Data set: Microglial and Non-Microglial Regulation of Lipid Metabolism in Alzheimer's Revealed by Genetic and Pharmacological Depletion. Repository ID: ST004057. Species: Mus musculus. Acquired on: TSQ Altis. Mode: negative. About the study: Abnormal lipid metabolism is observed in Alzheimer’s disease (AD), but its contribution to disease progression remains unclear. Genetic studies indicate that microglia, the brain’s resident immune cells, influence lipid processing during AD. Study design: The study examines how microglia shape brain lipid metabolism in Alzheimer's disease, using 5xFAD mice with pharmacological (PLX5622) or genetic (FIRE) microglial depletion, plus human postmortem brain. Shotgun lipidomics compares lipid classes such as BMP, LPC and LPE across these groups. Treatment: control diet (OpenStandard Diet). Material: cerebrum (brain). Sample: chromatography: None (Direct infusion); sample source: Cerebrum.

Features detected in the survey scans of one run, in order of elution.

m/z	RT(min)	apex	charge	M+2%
692.2	0.35	8.0e4	-	-
650.2	0.35	6.7e4	-	-
820.8	0.36	1.7e5	-	-
690.2	0.36	7.9e4	-	-
946.2	0.36	7.8e4	-	-
925.9	0.36	7.1e4	-	-
551.3	0.36	3.8e4	-	-
976.2	0.37	6.9e4	-	-
605.9	0.37	6.3e4	-	-
990.4	0.37	5.9e4	-	-
900.6	0.37	5.5e4	-	-
997.8	0.37	4.8e4	1	-
749.5	0.38	1.7e5	-	-
773.8	0.38	1.2e5	-	-
967.3	0.38	7.8e4	-	-
626.7	0.38	7.4e4	-	-
697.8	0.38	7.3e4	-	-
905.2	0.38	7.2e4	-	-
651.0	0.38	6.6e4	-	-
672.1	0.38	5.9e4	-	-
607.9	0.38	5.7e4	-	-
530.4	0.38	5.6e4	-	-
714.7	0.38	1.3e5	-	-
761.1	0.38	1.2e5	-	-
698.4	0.38	1.2e5	-	-
720.3	0.38	1.2e5	-	-
839.5	0.38	9.9e4	-	-
869.5	0.38	9.6e4	-	-
952.4	0.38	9.3e4	-	-
830.2	0.38	8.0e4	-	-
503.1	0.38	7.6e4	-	-
663.5	0.38	6.9e4	-	-
959.5	0.38	6.8e4	-	-
927.5	0.38	6.4e4	-	-
961.5	0.38	6.4e4	-	-
637.1	0.38	5.6e4	-	-
994.0	0.38	3.4e4	-	-
685.7	0.39	1.5e5	-	-
630.4	0.39	9.8e4	-	-
646.1	0.39	9.7e4	-	-
